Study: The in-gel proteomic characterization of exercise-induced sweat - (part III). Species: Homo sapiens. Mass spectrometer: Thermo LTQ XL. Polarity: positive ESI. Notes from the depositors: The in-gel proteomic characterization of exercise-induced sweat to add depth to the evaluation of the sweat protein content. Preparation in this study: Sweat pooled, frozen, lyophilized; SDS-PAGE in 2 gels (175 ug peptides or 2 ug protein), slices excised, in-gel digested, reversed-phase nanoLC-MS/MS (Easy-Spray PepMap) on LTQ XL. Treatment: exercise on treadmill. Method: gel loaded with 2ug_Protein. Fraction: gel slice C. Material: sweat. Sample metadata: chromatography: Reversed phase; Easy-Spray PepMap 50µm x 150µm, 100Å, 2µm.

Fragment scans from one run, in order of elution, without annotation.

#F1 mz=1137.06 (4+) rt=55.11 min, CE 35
1110.47 100
1203.52 92
1174.69 69
1338.00 60
1118.96 52
1195.01 51
1311.36 50
1122.02 45
1472.89 43
1183.49 38
1291.98 31
1018.73 27
962.60 26
1066.53 26
1270.40 25
1189.51 23
760.51 22
1329.59 21
1117.86 21
1221.96 21
1232.52 20
1722.86 20

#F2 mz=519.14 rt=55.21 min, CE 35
280.93 100
501.21 89
500.46 86
502.74 58
460.04 44
459.18 44
483.12 26
473.14 25
477.85 24
499.20 21
424.84 19
518.89 18
404.44 17
474.39 16
444.84 16
472.47 16
405.15 15
475.35 15
422.43 13
482.44 12
445.63 11
489.97 11

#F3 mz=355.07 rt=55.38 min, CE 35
267.01 100
284.92 11
339.13 4
337.20 4

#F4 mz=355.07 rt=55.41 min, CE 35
267.03 100
284.87 16
336.98 5
339.11 4

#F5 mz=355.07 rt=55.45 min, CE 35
266.98 100
284.89 13
339.13 4
336.98 4

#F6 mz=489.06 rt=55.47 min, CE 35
401.03 100
471.16 31
470.24 18
375.18 8
429.36 6
395.03 6
469.31 6
453.12 6
430.18 5
459.43 3
443.19 3
472.19 3
448.24 3
445.30 3
442.12 3
444.09 2
394.21 2
352.92 2
446.89 2
403.38 2

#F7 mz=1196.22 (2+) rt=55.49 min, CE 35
1479.52 100
1177.76 39
1128.19 37
1145.97 35
1256.31 32
1161.00 24
1013.71 23
898.42 23
1161.75 22
1116.80 21
896.87 19
1020.11 15
1170.40 15
1173.50 14
1006.71 14
795.86 13
1256.98 13
941.62 12
1478.44 11
1059.01 11
1135.36 11
1174.22 11

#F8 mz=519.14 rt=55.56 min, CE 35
501.11 100
281.20 60
500.33 55
459.89 29
477.71 28
502.88 27
475.07 26
483.20 24
502.19 22
424.63 20
490.90 20
458.83 19
280.59 18
499.11 15
405.07 15
482.22 15
518.99 11
509.51 11
454.74 10
443.69 9
298.22 9
510.23 8

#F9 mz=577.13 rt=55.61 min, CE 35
558.93 100
355.01 35
281.00 25
559.65 23
483.06 22
540.84 22
558.06 19
557.18 19
517.29 18
518.04 16
530.62 16
221.20 16
415.02 15
533.08 13
462.85 13
501.04 10
548.24 10
461.61 9
560.42 9
489.16 7
531.32 7
513.89 6

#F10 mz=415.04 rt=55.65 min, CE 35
327.00 100
397.10 16
344.77 10
396.08 9
399.03 4
301.05 3
369.23 3
385.28 3
373.74 3
355.91 2
321.08 2
357.60 2
354.98 2
386.18 2

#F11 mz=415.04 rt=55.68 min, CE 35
327.10 100
397.15 15
396.22 13
344.98 8
344.35 4
399.13 4
320.94 3
385.77 3
358.16 3
368.40 3
356.21 3
370.85 2
374.08 2
386.94 2
372.13 2
395.06 2
379.11 2
355.19 2

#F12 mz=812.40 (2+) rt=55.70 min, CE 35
794.04 100
923.47 45
989.12 42
538.39 27
701.45 26
705.47 25
765.52 23
698.06 23
1086.51 18
1149.79 17
752.58 16
776.16 15
792.02 15
1262.74 14
799.97 14
780.31 13
725.21 13
838.91 13
961.50 13
775.54 12
787.51 12
663.54 12
